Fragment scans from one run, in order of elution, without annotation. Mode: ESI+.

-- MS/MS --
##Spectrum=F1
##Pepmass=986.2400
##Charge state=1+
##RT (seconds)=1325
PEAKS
847.016	1934
860.297	409
861.225	2273
862.455	486
863.178	1168
877.194	1082
878.263	1942
879.098	10000

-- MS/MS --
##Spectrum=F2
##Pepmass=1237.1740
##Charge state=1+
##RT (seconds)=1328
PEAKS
1027.050	662
1100.083	554
1101.008	3750
1115.023	1785
1131.002	467
1188.923	10000
1202.967	7441
1204.371	1144
1205.103	2808
1220.354	653
1221.113	1604

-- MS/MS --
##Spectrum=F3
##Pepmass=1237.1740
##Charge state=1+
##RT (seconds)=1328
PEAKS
1025.971	797
1098.943	501
1100.073	4912
1113.106	575
1114.029	2654
1130.013	519
1187.544	3972
1188.172	10000
1201.983	9355
1203.160	928
1204.051	3408
1219.989	2056

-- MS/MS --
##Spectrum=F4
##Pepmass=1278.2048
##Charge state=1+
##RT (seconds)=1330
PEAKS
538.581	4009
1134.559	6333
1144.434	3806
1163.424	3901
1167.890	4548
1193.660	10000
1194.596	7568
1217.697	6069
1219.950	3494
1220.895	6123
1221.632	4067
1223.411	4414
1233.588	4854
1237.301	5908

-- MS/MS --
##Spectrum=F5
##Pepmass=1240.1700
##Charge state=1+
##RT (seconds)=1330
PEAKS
1029.197	473
1102.001	739
1103.125	3955
1115.256	489
1116.389	507
1117.047	1426
1190.186	1711
1191.142	10000
1204.363	1342
1205.114	6401
1206.203	740
1207.096	2269
1221.873	420
1223.058	1959

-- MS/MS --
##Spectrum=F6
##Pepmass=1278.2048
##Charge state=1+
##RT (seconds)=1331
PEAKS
809.677	3495
833.853	4467
1085.607	4161
1210.591	3611
1214.966	3238
1217.040	7796
1219.806	10000
1220.924	4279
1228.709	4153
1233.965	3214
1235.357	5832
1241.700	3511
1259.867	5322
1260.939	7304

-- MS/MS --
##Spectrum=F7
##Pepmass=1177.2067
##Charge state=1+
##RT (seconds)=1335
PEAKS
967.255	1068
1040.220	1278
1041.173	4412
1055.160	4783
1071.252	1158
1089.949	1707
1093.456	1411
1128.360	2217
1129.294	7637
1143.130	4060
1144.661	2499
1145.455	1337
1160.087	3044
1161.138	10000

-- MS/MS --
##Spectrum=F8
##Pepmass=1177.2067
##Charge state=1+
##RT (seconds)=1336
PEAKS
966.072	1119
1039.410	884
1040.225	2499
1053.657	1650
1054.288	3462
1070.291	1555
1088.149	1157
1089.074	4199
1128.200	10000
1142.130	5630
1143.040	1110
1144.148	5972
1159.073	2908
1160.129	8755

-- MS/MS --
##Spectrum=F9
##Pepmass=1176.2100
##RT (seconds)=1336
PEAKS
951.029	798
954.071	519
964.977	2051
1038.989	5420
1053.005	4021
1068.794	832
1087.923	2625
1118.594	710
1126.934	10000
1141.138	2283
1142.885	4756
1158.052	2202
1159.021	5610
1159.985	629

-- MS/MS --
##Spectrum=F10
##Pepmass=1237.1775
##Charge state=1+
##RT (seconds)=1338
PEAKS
1027.032	500
1100.094	497
1101.075	2998
1114.918	3738
1129.143	409
1130.193	1499
1131.052	5435
1188.918	10000
1202.477	811
1203.157	3416
1204.797	2015
1220.789	4446

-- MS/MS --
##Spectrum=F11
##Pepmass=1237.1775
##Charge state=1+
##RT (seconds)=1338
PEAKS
1099.343	718
1100.055	2859
1113.260	637
1114.019	2944
1129.086	1086
1129.985	5864
1186.782	649
1188.024	10000
1201.473	715
1202.095	3735
1204.023	1550
1219.297	1234
1220.018	4607

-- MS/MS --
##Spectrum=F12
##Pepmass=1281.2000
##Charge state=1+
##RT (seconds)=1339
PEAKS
973.388	5641
1028.192	2886
1047.943	4446
1145.811	6263
1165.547	5713
1196.734	7850
1207.493	3025
1221.113	4857
1222.883	3486
1224.083	3939
1226.011	2963
1249.477	4026
1263.916	6686
1264.794	10000

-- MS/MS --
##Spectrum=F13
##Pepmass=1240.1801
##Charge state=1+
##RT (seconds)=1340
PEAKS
1029.172	552
1102.227	523
1103.147	3008
1116.185	742
1117.138	2725
1132.230	2252
1133.183	5156
1190.366	1626
1191.213	10000
1205.099	3728
1206.319	468
1207.105	2019
1223.061	4761

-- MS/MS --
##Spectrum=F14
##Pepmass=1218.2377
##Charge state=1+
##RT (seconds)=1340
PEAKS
685.376	3213
877.304	4973
884.668	4389
921.560	3213
981.933	3874
1025.457	3206
1042.391	7331
1106.639	5057
1113.800	7331
1131.472	4478
1132.701	4473
1156.410	7386
1159.385	10000
1183.960	5994

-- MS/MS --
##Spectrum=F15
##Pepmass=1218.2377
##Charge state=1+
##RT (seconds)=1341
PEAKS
602.256	2163
614.029	1523
841.786	3134
865.697	1180
879.842	2505
1057.209	1625
1078.814	2812
1100.685	1386
1113.113	1797
1130.271	1677
1133.692	10000
1159.287	5294
1181.632	1613
1200.218	2229

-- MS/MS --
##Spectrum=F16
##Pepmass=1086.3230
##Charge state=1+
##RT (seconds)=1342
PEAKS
342.061	2311
355.051	10000
356.119	2318
429.104	1847
430.245	4893
578.148	1026
725.175	1224
799.105	1361
1002.422	1442
1029.647	1724
1036.557	2610
1038.106	7588
1038.913	1135
1052.382	2290

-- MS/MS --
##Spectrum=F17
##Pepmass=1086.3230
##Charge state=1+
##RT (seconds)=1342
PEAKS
281.096	7031
341.013	2063
355.049	7012
429.127	9604
445.106	2239
503.183	6431
577.131	3718
799.162	2275
965.061	1594
1021.155	1436
1028.926	1985
1036.566	7764
1037.339	10000
1051.294	5469

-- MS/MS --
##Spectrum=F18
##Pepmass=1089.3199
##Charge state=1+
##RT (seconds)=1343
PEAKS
282.127	1740
370.180	1567
430.116	1677
432.159	1572
445.937	1164
503.193	1715
506.130	2151
1001.566	1232
1004.526	1490
1024.424	1375
1035.913	1121
1039.484	3611
1040.317	10000
1054.323	6855

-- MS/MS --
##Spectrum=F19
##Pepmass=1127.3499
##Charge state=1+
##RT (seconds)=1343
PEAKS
563.213	2966
744.124	1780
778.511	4050
831.387	4178
867.759	3551
906.026	7172
952.064	2639
966.003	7354
1012.523	3672
1040.055	10000
1052.381	2085
1067.933	6285
1076.021	1938
1092.934	1957

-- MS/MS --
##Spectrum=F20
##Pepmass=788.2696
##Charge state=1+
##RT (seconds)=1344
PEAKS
207.034	876
237.059	10000
311.073	1472
355.045	868
371.107	1210
385.073	594
429.146	420
445.166	751
459.103	731
533.129	406
607.160	478

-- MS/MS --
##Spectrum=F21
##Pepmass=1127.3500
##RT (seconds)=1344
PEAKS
831.102	924
856.634	1940
965.169	4387
966.039	4710
982.567	2739
1007.660	4449
1035.110	1543
1039.293	10000
1045.556	2606
1068.044	2010
1069.696	3264
1074.679	2656
1085.491	3445
1089.984	1198

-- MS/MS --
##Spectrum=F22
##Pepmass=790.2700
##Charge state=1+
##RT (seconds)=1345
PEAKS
237.080	10000
238.080	2783
239.076	2546
311.099	410

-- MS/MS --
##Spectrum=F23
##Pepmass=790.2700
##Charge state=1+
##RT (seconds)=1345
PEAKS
206.952	824
237.028	10000
238.055	3438
239.060	3838
311.053	1353
312.181	640
313.119	694
355.122	541
371.102	895
372.181	612
373.161	1026
447.195	633
461.128	549
610.633	598

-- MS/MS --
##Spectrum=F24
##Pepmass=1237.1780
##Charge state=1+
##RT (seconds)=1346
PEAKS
1027.042	601
1100.228	679
1101.070	4421
1114.874	3350
1117.033	495
1130.445	826
1131.112	2054
1187.879	451
1188.988	10000
1203.036	4758
1204.188	967
1204.995	3293
1220.458	2124
1221.085	6040

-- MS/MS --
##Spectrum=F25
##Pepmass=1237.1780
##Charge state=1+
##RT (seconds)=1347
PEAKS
1012.075	460
1026.130	787
1099.078	782
1100.100	5332
1113.092	854
1114.117	2932
1130.001	1548
1187.523	2751
1188.154	10000
1202.110	6636
1203.505	1700
1204.216	3086
1218.990	600
1220.127	8301

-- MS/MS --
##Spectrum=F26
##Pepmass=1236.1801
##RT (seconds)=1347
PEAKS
1011.024	476
1024.984	1076
1099.073	5234
1113.091	3513
1129.185	1283
1187.017	10000
1200.428	912
1201.128	3704
1202.920	3901
1218.014	690
1219.070	6802

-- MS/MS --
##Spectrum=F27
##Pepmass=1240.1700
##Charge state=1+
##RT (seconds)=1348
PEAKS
1102.157	1132
1103.009	3740
1116.305	1115
1117.051	1786
1118.218	561
1133.125	661
1190.178	1699
1191.038	10000
1203.994	575
1205.079	4207
1206.915	6094
1221.784	437
1223.000	7642

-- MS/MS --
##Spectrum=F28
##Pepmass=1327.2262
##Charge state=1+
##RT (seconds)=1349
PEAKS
1101.014	1967
1114.988	2283
1131.157	1035
1188.306	2039
1189.061	5449
1203.003	2065
1205.081	1451
1220.923	3386
1243.020	980
1263.140	1472
1276.422	1115
1277.123	10000
1278.752	1001
1293.155	4873

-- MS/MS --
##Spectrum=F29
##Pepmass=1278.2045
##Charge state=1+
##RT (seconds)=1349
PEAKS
573.109	5205
643.528	3289
952.971	3743
1032.533	5874
1116.971	8862
1167.813	8115
1189.284	4385
1191.036	10000
1215.953	3867
1219.760	3584
1220.494	4839
1243.592	8647
1261.202	4204
1261.816	4326

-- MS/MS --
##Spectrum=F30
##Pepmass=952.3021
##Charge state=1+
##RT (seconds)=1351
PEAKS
237.110	1582
681.199	578
902.229	1172
903.194	10000

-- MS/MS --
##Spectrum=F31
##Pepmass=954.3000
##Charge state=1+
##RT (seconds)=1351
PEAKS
163.061	480
237.080	10000
238.081	2598
239.077	1908
311.099	590

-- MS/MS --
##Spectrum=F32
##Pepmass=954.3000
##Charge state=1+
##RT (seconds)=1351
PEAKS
237.111	1160
683.227	409
903.778	692
904.681	2839
905.318	10000

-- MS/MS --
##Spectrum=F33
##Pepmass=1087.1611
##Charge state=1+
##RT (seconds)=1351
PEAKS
967.112	1846
1000.064	462
1002.975	419
1023.096	462
1054.305	1475
1055.121	10000
1070.119	1915
1071.181	9824

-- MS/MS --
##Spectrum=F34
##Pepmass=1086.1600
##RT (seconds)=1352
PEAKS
964.995	1152
1037.150	436
1052.987	10000
1068.489	3926
1069.119	9614

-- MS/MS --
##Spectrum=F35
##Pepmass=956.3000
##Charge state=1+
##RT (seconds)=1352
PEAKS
163.061	536
237.080	10000
238.080	4353
239.076	4902
240.077	846

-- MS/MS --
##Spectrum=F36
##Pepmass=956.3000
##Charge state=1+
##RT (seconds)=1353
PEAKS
237.049	699
905.595	504
906.414	2079
907.207	10000

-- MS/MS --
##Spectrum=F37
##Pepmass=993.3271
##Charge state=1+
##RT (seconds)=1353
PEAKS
221.278	543
623.010	557
742.958	589
817.023	562
831.114	5034
905.013	10000
905.663	957
907.355	633
933.342	486
935.290	639
956.467	569
975.634	549

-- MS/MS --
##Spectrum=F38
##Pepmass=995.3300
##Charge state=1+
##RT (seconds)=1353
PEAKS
469.501	727
608.935	847
611.127	473
699.280	768
741.689	885
745.105	596
818.090	1261
819.023	1058
831.362	2949
832.991	4294
879.752	786
906.075	1821
907.092	10000
920.793	527

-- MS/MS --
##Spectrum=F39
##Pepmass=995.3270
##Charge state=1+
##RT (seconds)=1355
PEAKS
477.247	451
683.537	431
819.050	595
820.940	963
833.021	591
834.084	487
835.006	1370
880.563	411
907.200	756
908.111	1233
909.066	10000
909.987	464

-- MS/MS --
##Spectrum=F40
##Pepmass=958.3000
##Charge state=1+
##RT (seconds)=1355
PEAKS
163.061	679
207.068	429
237.080	10000
238.080	5957
239.076	8972
240.077	2594
241.073	1405
313.096	540

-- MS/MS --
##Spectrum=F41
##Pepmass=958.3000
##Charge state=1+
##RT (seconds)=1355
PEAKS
237.078	475
239.054	613
907.662	1258
908.390	3930
909.197	10000

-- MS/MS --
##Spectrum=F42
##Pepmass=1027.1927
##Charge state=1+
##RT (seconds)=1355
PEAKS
147.066	3855
149.045	7139
221.085	5938
281.052	2083
400.986	1971
460.953	2115
536.970	2281
594.939	2157
596.937	3330
656.904	2739
728.926	2421
729.925	4211
730.924	10000
744.976	2372

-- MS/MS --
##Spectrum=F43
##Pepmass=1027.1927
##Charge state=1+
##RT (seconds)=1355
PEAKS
906.276	518
907.081	1741
994.260	2727
995.145	10000
1010.273	635
1011.128	1592

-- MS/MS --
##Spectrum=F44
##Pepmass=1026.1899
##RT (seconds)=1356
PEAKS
905.043	2115
993.054	10000
1009.171	1376

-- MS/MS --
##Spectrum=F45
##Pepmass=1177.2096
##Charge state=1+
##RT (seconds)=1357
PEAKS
953.013	669
967.111	1045
1039.195	436
1040.368	928
1041.149	4043
1055.144	1823
1070.858	457
1128.119	804
1129.139	4404
1142.363	2241
1143.193	10000
1144.987	1613
1160.195	1079
1161.124	5820

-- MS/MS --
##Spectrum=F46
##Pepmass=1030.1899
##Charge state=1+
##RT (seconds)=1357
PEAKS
147.066	4707
149.045	9375
221.085	5146
223.081	2035
281.051	2389
536.969	2815
596.936	4382
597.938	2440
598.935	2888
657.902	2021
658.899	2008
730.924	5376
731.922	5757
732.921	10000

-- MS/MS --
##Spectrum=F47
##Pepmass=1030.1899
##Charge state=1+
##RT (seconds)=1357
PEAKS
908.196	671
909.134	1619
996.299	2279
997.173	10000
1013.020	2498

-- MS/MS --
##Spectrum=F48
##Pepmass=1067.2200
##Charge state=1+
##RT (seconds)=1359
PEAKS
492.362	3515
653.580	5977
787.690	1672
824.604	1852
883.656	2221
891.970	1528
905.982	2810
958.306	7076
979.004	4384
980.149	10000
983.558	2955
999.991	1622
1008.593	7192
1050.516	5078

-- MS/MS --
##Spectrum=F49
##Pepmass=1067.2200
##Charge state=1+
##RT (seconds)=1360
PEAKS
487.293	1529
739.468	1611
767.794	1605
785.543	1529
931.619	1404
957.409	2307
963.508	1399
979.045	10000
982.728	2857
1006.934	2268
1008.421	2975
1009.551	6503
1049.653	5479
1056.453	1464

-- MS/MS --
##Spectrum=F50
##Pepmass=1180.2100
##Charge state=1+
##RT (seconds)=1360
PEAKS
955.110	530
967.112	618
969.131	660
1042.180	1030
1043.051	4121
1057.059	2045
1073.221	715
1131.046	10000
1144.170	1482
1145.201	8965
1146.451	557
1147.222	2224
1162.549	2059
1163.218	4187

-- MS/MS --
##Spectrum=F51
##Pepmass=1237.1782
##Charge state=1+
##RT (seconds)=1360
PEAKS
939.088	1121
1039.324	1553
1100.991	3752
1115.247	2688
1120.241	1121
1131.076	1150
1152.601	1365
1153.769	1378
1189.188	10000
1203.177	1248
1205.249	3472
1207.869	1067
1220.472	4106
1221.156	6104

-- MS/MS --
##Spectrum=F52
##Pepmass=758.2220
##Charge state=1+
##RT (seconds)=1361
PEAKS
147.066	2209
149.045	4502
207.033	1154
221.085	4675
225.044	2062
281.052	10000
299.063	4731
326.967	1217
341.019	6987
344.978	1078
355.071	4072
359.029	3511
415.038	5088
429.090	1543

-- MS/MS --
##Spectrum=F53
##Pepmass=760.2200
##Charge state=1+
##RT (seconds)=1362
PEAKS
147.066	3293
149.045	6631
221.085	5337
281.052	10000
282.052	4480
283.049	4077
299.063	4580
341.019	5479
342.019	3440
343.017	3979
355.071	3157
359.029	3000
415.038	3157
417.036	3530

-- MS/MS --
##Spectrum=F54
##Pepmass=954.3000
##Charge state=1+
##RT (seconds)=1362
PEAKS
163.061	425
237.080	10000
238.080	2332
239.076	1938
311.099	403

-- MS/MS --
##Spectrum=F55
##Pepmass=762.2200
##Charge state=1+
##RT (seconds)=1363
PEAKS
147.066	4749
149.045	9189
221.085	5894
281.052	9849
282.052	7607
283.049	10000
299.062	4221
301.059	4668
341.018	4575
342.019	4568
343.016	8667
357.068	4666
361.027	4170
417.035	5620

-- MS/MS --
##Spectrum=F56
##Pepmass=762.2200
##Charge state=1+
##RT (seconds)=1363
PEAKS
281.052	7153
282.048	5981
283.029	9985
284.041	3557
343.014	1934
429.114	1975
430.102	1904
431.102	6392
432.079	3474
433.083	3042
504.184	3174
505.119	10000
506.111	8345
507.118	8760

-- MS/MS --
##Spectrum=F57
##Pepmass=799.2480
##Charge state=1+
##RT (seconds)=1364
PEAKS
184.101	10000
659.159	589
710.718	403
739.418	3551
740.712	626
752.593	574
753.705	493
781.631	523

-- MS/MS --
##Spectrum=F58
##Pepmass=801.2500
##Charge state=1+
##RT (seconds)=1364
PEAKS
184.016	10000
296.167	1068
470.345	862
547.343	1656
548.570	621
565.476	446
765.632	1029
771.840	607
783.838	1089
793.193	2285
795.785	779

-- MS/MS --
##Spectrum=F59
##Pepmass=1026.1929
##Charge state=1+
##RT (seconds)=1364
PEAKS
147.066	2861
149.045	5991
221.085	4956
281.052	2114
341.018	1614
400.985	2898
460.952	3193
534.971	3467
594.938	4829
608.990	1455
654.905	3069
668.958	1899
728.924	10000
742.975	2498

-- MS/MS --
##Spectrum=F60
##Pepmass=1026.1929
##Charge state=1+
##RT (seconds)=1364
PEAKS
905.081	2112
993.117	10000
1009.139	1971

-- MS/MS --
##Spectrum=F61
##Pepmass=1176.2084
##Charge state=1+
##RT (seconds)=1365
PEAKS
951.989	1155
965.168	473
966.123	1070
1039.196	892
1040.055	4583
1054.046	1404
1070.307	1166
1127.448	1121
1128.199	4834
1142.033	10000
1142.719	515
1144.189	1298
1160.239	1588

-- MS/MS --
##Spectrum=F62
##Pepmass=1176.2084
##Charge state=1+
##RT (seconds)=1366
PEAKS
951.050	1153
965.050	1075
1038.983	5332
1053.187	1094
1069.103	1155
1127.046	5796
1139.927	568
1141.128	10000
1143.091	922
1158.453	428
1159.140	1035

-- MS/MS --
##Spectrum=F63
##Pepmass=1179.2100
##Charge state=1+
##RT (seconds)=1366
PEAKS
953.911	746
968.049	599
1041.135	1009
1042.092	4111
1056.155	1493
1072.109	1249
1129.970	4614
1143.979	10000
1146.185	856
1161.247	584
1162.116	1642

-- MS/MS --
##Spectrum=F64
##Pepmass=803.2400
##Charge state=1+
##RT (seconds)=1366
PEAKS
184.026	4394
357.167	920
401.232	1250
414.380	1805
445.515	1119
509.206	1165
714.960	1442
715.848	843
743.324	2227
759.487	10000
760.628	9912
761.862	977
785.654	3289
786.887	882

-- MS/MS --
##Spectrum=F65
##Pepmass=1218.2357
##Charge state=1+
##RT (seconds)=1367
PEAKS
489.434	748
569.348	818
593.352	10000
649.362	780
833.162	1011
962.851	624
1025.780	695
1042.109	1628
1129.204	665
1134.959	663
1161.404	2240
1178.055	779
1182.898	641
1201.704	954

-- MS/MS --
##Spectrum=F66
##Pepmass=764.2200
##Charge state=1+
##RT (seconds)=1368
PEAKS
281.028	3204
282.011	3407
283.052	8220
284.008	4713
285.026	4617
431.058	2865
432.055	3105
433.067	5097
434.056	2141
505.121	3191
506.070	4308
507.085	10000
508.080	5197
509.070	6069

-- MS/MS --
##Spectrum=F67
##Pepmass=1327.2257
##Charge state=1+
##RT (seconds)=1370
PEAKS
1086.953	683
1100.441	616
1101.059	3582
1115.046	3191
1187.274	534
1188.163	1815
1189.113	9014
1202.991	2260
1204.928	2404
1219.955	745
1221.098	8433
1270.614	695
1277.083	10000
1293.022	3772

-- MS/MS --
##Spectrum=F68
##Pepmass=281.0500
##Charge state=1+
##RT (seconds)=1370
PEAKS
149.168	1414
150.970	576
168.201	452
182.218	442
204.953	834
206.067	2845
207.050	10000
239.130	784
252.991	490
262.282	537
263.197	5022
265.004	657
267.018	821
268.265	454

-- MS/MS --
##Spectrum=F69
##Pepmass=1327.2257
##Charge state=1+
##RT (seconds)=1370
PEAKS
1098.814	1483
1100.039	4360
1113.452	1218
1114.156	2664
1187.321	1931
1188.195	10000
1202.154	2805
1204.213	1765
1219.011	982
1220.072	7061
1274.582	872
1276.039	7515
1291.120	1428
1292.060	3738

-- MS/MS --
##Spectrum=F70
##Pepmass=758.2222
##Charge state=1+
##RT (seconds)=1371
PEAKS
147.066	2292
149.045	4812
207.033	1160
221.085	4771
225.043	2301
281.052	10000
299.062	5083
326.966	1322
341.018	7207
344.977	1096
355.071	4009
359.029	3252
415.038	5049
429.089	1481

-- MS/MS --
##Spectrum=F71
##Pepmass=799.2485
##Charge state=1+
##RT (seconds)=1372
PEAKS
184.074	10000

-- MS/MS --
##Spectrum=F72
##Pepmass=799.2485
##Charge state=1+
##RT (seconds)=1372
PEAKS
184.003	10000
547.322	982
739.560	589
766.481	414
781.786	2407

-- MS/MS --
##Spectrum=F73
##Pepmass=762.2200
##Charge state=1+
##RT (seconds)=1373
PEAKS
280.979	6079
282.005	4841
282.988	9502
283.960	2864
430.036	3000
431.012	6562
432.080	3486
433.059	4019
504.043	2115
505.085	10000
506.080	6870
507.065	8242
638.680	1760
745.211	1716

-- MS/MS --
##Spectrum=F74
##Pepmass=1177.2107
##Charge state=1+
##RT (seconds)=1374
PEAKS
509.245	1004
967.143	1004
1040.145	973
1041.094	3540
1055.144	2322
1071.013	3818
1120.319	626
1128.939	10000
1143.014	9805
1143.752	613
1144.993	5229
1159.662	592
1160.643	3201
1161.253	9136

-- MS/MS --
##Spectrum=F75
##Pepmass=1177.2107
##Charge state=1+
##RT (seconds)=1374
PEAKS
790.736	425
951.125	420
965.982	955
1039.865	3142
1054.020	1486
1069.165	521
1070.084	1687
1128.019	3708
1140.995	692
1142.020	5698
1144.171	1947
1158.749	704
1160.016	10000

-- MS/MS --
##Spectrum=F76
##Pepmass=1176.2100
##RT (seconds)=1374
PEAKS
951.019	1135
965.109	1113
1039.045	4373
1053.085	1958
1055.022	420
1069.002	2644
1126.511	1121
1127.151	5649
1140.238	509
1141.115	4854
1143.253	2849
1158.248	1592
1159.110	10000
1159.806	577

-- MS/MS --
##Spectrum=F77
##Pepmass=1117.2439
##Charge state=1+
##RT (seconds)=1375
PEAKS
907.115	3037
980.128	1131
981.136	2189
994.612	4944
995.234	7637
1011.144	2030
1067.618	1170
1068.977	10000
1074.715	1030
1082.008	1320
1083.081	3000
1085.086	3535
1100.319	1577
1101.121	6675

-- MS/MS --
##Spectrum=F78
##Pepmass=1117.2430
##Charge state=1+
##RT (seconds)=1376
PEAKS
757.018	871
817.205	605
891.818	1543
954.358	637
980.115	1188
994.063	8047
1009.969	1420
1032.433	905
1066.444	1030
1067.986	10000
1075.737	681
1082.090	2573
1084.042	3022
1100.089	5620

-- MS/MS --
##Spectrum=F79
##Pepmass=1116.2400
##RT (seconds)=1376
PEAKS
771.305	1144
891.125	2307
905.100	2634
979.239	4084
993.205	8672
1056.651	1541
1067.068	9316
1075.013	1901
1078.588	1226
1081.263	4812
1083.313	2002
1097.296	1121
1098.259	1215
1099.198	10000

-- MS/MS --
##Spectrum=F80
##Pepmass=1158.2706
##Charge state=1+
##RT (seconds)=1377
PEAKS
809.594	3293
824.814	2791
936.910	5088
983.958	2666
1043.272	3721
1053.721	2720
1070.991	5317
1074.869	4277
1091.716	5239
1096.904	3743
1098.982	3210
1118.319	3601
1141.498	10000
1142.420	5132

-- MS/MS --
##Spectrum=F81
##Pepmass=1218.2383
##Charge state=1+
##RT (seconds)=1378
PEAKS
573.350	4726
574.214	2465
593.322	10000
668.931	4125
674.348	2102
743.173	1946
843.603	3855
1021.269	2563
1103.524	1908
1131.180	4464
1134.676	4876
1160.805	2622
1176.859	3410
1201.646	2026

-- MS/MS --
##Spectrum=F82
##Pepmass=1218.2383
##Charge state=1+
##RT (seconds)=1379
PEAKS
573.184	10000
574.153	1989
812.677	1158
893.777	3076
913.768	1660
1056.048	1293
1129.332	1211
1129.979	1061
1132.958	1782
1157.893	1208
1160.813	1153
1174.195	1439
1186.509	8446
1199.689	1200

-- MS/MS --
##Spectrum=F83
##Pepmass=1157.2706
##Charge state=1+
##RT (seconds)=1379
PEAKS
505.304	10000
506.359	2776
547.245	3157
728.912	3034
810.122	8816
829.671	5179
953.584	3129
966.159	3053
1052.938	3256
1089.709	4389
1098.099	8548
1120.465	5532
1139.949	3060
1140.873	9106

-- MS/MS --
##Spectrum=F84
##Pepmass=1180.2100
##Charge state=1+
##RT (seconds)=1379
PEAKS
510.601	841
845.503	1097
878.924	1160
923.740	872
954.210	1163
967.201	920
1064.039	1284
1073.198	950
1097.099	876
1131.054	5063
1136.216	1031
1145.251	3113
1147.084	1342
1163.040	10000

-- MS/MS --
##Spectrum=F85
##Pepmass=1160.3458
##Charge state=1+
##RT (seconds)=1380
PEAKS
281.097	740
355.097	4192
356.102	3101
429.084	2446
444.941	1649
503.064	1812
504.191	2463
578.233	657
928.004	702
1096.143	754
1102.715	1119
1111.105	4456
1112.258	10000
1126.388	3052

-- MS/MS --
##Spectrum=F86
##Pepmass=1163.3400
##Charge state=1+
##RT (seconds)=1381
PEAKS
341.116	1410
354.972	3911
356.159	1501
357.147	2622
371.136	1943
428.986	1620
430.078	4875
431.302	2090
506.098	1886
886.082	1276
1098.075	1746
1113.563	6147
1114.252	10000
1128.305	3684

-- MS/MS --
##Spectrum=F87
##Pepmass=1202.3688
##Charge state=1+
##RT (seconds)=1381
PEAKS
633.377	2079
727.587	2961
799.734	2566
952.928	2913
957.682	1964
1010.886	1686
1039.097	2563
1107.781	2598
1113.674	2073
1115.042	10000
1140.715	2522
1143.070	3516
1146.048	2307
1160.597	1854

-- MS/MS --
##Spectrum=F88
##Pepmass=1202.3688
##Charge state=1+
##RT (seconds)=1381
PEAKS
475.805	2132
980.810	2344
1050.957	2769
1064.750	4536
1068.696	2905
1082.825	1841
1113.923	9512
1116.849	1731
1140.148	2120
1143.023	2880
1143.734	2388
1144.852	10000
1185.341	6468
1188.381	2344

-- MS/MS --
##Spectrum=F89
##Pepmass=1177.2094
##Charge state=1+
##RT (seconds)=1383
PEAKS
283.004	3787
355.187	4366
416.205	4282
791.044	2578
816.353	4454
1003.845	3348
1070.148	10000
1090.869	4733
1092.804	3002
1119.020	4695
1127.378	6044
1128.199	4215
1142.777	3525
1161.178	2794

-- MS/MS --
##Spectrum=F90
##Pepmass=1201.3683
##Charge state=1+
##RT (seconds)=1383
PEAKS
668.942	5389
834.826	6667
835.743	6061
873.569	9140
1024.921	7935
1039.151	6189
1085.855	4930
1089.907	4943
1112.619	6941
1113.392	8356
1117.392	6565
1141.575	5089
1143.138	7909
1184.341	10000

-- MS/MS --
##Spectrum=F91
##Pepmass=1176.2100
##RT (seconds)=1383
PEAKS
354.886	1165
836.734	981
879.972	1147
1000.051	848
1031.857	896
1039.072	1584
1068.765	924
1071.783	1106
1089.610	900
1090.681	10000
1091.589	3827
1131.875	1100
1157.485	864
1158.863	2348

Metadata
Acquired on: LTQ Velos ETD
Run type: pooled QC
Method: LC-MS/MS lipidomics, positive mode
Study: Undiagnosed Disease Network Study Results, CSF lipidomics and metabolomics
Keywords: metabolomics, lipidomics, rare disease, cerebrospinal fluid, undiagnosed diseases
